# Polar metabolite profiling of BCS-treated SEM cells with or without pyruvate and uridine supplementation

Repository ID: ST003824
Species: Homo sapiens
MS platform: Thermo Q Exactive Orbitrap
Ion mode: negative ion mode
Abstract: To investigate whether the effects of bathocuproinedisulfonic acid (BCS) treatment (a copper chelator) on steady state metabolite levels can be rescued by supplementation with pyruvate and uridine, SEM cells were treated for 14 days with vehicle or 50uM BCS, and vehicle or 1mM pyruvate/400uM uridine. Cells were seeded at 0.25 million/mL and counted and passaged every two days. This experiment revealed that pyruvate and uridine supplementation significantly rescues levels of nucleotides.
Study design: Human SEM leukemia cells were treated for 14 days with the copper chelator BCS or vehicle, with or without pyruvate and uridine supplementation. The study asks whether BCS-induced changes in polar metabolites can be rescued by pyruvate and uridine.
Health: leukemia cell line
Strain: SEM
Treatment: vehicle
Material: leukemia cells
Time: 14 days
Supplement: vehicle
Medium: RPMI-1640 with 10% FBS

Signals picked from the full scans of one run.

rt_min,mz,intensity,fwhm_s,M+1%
8.85,265.056,1.9e5,15,-
8.85,199.991,1.4e5,32,-
8.85,197.996,1.2e5,20,-
8.85,254.015,1.2e5,7,-
8.85,159.066,1.2e5,30,-
8.85,92.021,1.1e5,30,-
8.85,161.045,9.5e4,23,-
8.85,150.002,9.4e4,27,-
8.85,191.028,9.1e4,7,-
8.85,149.009,8.8e4,27,-
8.85,187.061,8.7e4,27,-
8.85,424.089,7.6e4,10,-
8.85,303.035,6.6e4,9,-
8.85,135.945,6.6e4,27,-
8.85,407.028,6.4e4,11,-
8.87,381.031,3.0e5,35,-
8.87,435.078,1.8e5,10,-
8.87,399.042,7.6e4,26,-
8.87,332.075,5.2e5,64,-
8.87,425.086,2.6e5,13,-
8.87,95.980,1.7e5,30,-
8.87,242.080,1.4e5,9,-
8.87,410.046,1.1e5,10,31
8.87,199.097,8.3e4,26,-
8.87,292.072,8.2e4,9,-
8.87,112.999,8.1e4,29,-
8.87,185.118,7.9e4,27,-
8.87,110.991,7.7e4,32,-
8.87,466.133,6.8e4,4,-
8.87,387.018,5.7e4,6,-
8.89,448.122,1.4e5,6,12
8.90,171.006,9.1e5,7,-
8.90,88.040,8.7e5,10,-
8.90,439.148,7.9e5,7,23
8.90,102.019,5.1e5,35,-
8.90,92.047,3.2e5,9,-
8.90,197.022,2.1e5,6,-
8.90,93.034,1.4e5,30,-
8.90,130.998,1.3e5,10,-
8.90,191.038,9.8e4,10,-
8.90,127.076,6.7e4,29,-
8.92,318.096,5.9e5,8,9
8.92,341.073,1.7e5,6,-
8.92,349.058,1.3e6,4,7
8.92,115.076,7.7e5,33,-
8.92,143.108,6.9e5,33,-
8.92,383.986,3.3e5,12,14
8.92,245.030,3.1e5,12,10
8.92,256.095,2.7e5,7,-
8.92,348.062,2.6e5,4,-
8.92,115.040,2.5e5,32,-
8.92,233.030,2.5e5,29,-
8.92,223.028,2.1e5,31,-
8.92,339.057,1.8e5,7,-
8.92,278.998,1.7e5,4,-
8.92,432.024,1.5e5,4,15
8.92,264.160,1.2e5,32,-
8.92,382.062,1.2e5,7,-
8.92,389.033,1.2e5,4,-
8.92,118.014,1.1e5,26,-
8.92,506.095,1.0e5,4,-
8.92,471.025,1.0e5,4,-
8.92,290.990,9.8e4,13,-
8.92,327.033,8.9e4,6,-
8.92,405.048,7.7e4,7,-
8.92,338.016,7.4e4,4,-
8.92,363.056,7.0e4,4,-
8.92,304.061,6.6e4,4,-
8.92,319.048,6.2e4,18,-
8.92,240.059,6.0e4,4,-
8.94,361.022,1.4e5,4,-
8.94,372.031,1.0e5,6,-
8.94,409.008,7.4e4,7,-
8.95,117.019,1.4e6,12,-
8.95,365.036,1.2e6,9,14
8.95,392.051,6.6e5,6,-
8.95,201.021,6.0e5,6,-
8.95,218.030,4.0e5,39,-
8.95,664.118,3.9e5,10,24
8.95,390.048,3.4e5,6,-
8.95,227.201,2.2e5,32,-
8.95,303.465,1.7e5,6,-
8.95,286.919,1.4e5,9,-
8.95,560.018,1.2e5,4,-
8.95,321.014,1.2e5,6,-
8.95,277.056,1.2e5,4,-
8.95,389.053,1.2e5,4,-
8.95,250.145,1.2e5,4,-
8.95,241.217,1.1e5,10,-
8.95,331.555,1.0e5,4,-
8.95,362.052,9.7e4,16,-
8.95,294.069,9.5e4,3,-
8.97,615.183,1.2e5,9,23
8.97,356.030,6.3e4,12,-
8.97,364.990,5.8e5,3,-
8.97,392.063,4.6e5,6,-
8.97,357.027,4.2e5,6,-
8.97,220.179,3.3e5,33,-
8.97,382.984,2.0e5,9,-
8.97,347.043,1.9e5,7,-
8.97,239.059,1.9e5,33,-
8.97,551.069,1.8e5,7,-
8.97,397.964,1.5e5,4,-
8.97,323.025,1.5e5,4,-
8.99,358.996,9.3e4,9,-
8.99,557.144,6.6e4,9,-
8.99,457.089,6.1e4,15,-
8.99,390.036,7.7e5,12,-
8.99,432.127,7.5e5,7,10
8.99,608.159,4.9e5,6,12
8.99,333.068,3.8e5,4,-
8.99,263.001,2.9e5,4,-
8.99,381.110,2.8e5,6,-
8.99,607.938,2.6e5,9,-
8.99,441.178,2.1e5,4,-
9.01,498.041,7.1e4,13,-
9.01,386.113,6.5e4,31,-
9.02,353.992,1.4e6,9,9
9.02,381.981,1.0e6,13,-
9.02,73.029,8.1e5,34,-
9.02,126.003,5.8e5,6,-
9.02,456.086,5.1e5,13,-
9.02,350.049,5.1e5,6,-
9.02,354.064,4.2e5,13,-
9.02,349.042,3.1e5,4,-
9.04,499.050,1.1e5,9,-
9.04,489.069,1.1e5,15,-
9.04,521.035,6.0e4,9,-
9.04,337.995,5.9e4,15,-
9.04,322.021,9.6e5,15,-
9.04,249.022,4.0e5,7,-
9.07,271.004,1.1e6,6,-
9.07,117.008,8.0e5,9,-
9.09,520.033,6.2e4,15,-
9.09,256.236,4.3e5,4,-
9.11,359.089,9.4e4,32,-
9.12,157.014,1.0e6,21,-
9.12,157.123,7.8e5,10,-
9.12,407.012,6.0e5,14,-
9.14,437.019,4.4e5,12,-
9.17,277.943,5.6e5,4,-
9.17,346.057,4.1e5,6,-
9.17,533.058,3.6e5,13,-
9.22,392.063,4.3e5,6,-
9.22,535.074,4.0e5,31,-
9.22,394.016,3.9e5,4,-
9.24,392.036,4.1e5,4,-
9.26,83.014,1.3e6,35,-
9.26,334.075,8.4e5,43,-
9.26,565.037,3.9e5,22,-
9.26,259.984,3.3e5,4,-
9.26,522.086,3.3e5,13,-
9.26,550.059,3.2e5,4,-
9.29,389.013,7.2e5,29,-
9.31,540.053,1.5e5,10,-
9.31,175.065,1.3e6,9,-
9.31,393.013,9.0e5,9,-
9.31,339.959,5.0e5,14,-
9.31,662.103,3.7e5,7,16
9.31,487.200,2.8e5,4,-
9.33,571.053,1.9e5,24,-
9.33,534.959,6.6e4,16,-
9.33,377.005,6.2e4,28,-
9.34,549.057,7.4e5,24,-
9.34,157.014,6.7e5,10,-
9.34,128.035,6.5e5,12,-
9.34,390.015,3.6e5,4,-
9.34,409.007,2.8e5,4,-
9.36,361.047,1.0e6,32,-
9.36,128.007,4.5e5,4,-
9.36,515.230,1.9e5,4,-
9.38,306.985,1.2e6,3,12
9.38,570.998,5.9e5,4,26
9.38,259.986,1.4e5,6,-
9.38,260.992,9.7e4,9,-
9.38,557.058,8.8e4,21,24
9.38,541.022,8.3e4,12,-
9.38,539.025,7.6e4,15,-
9.38,276.987,6.3e4,4,-
9.39,131.046,1.1e6,12,-
9.39,364.991,7.6e5,8,-
9.39,257.981,7.5e5,5,-
9.39,234.991,5.9e5,8,-
9.39,272.088,5.1e5,44,-
9.39,333.068,2.3e5,36,-
9.39,419.010,2.2e5,4,-
9.39,436.024,1.8e5,4,-
9.41,170.009,6.0e5,16,-
9.41,95.014,2.9e5,7,-
9.41,507.079,1.9e5,4,-
9.44,190.036,5.1e5,28,-
9.44,161.046,4.4e5,10,-
9.44,161.009,3.9e5,116,-
9.44,88.004,3.8e5,119,-
9.44,230.979,3.2e5,7,-
9.44,129.055,2.7e5,4,-
9.44,381.025,2.5e5,4,-
9.44,321.046,2.4e5,6,-
9.44,408.005,2.0e5,9,-
9.44,529.084,1.8e5,15,-
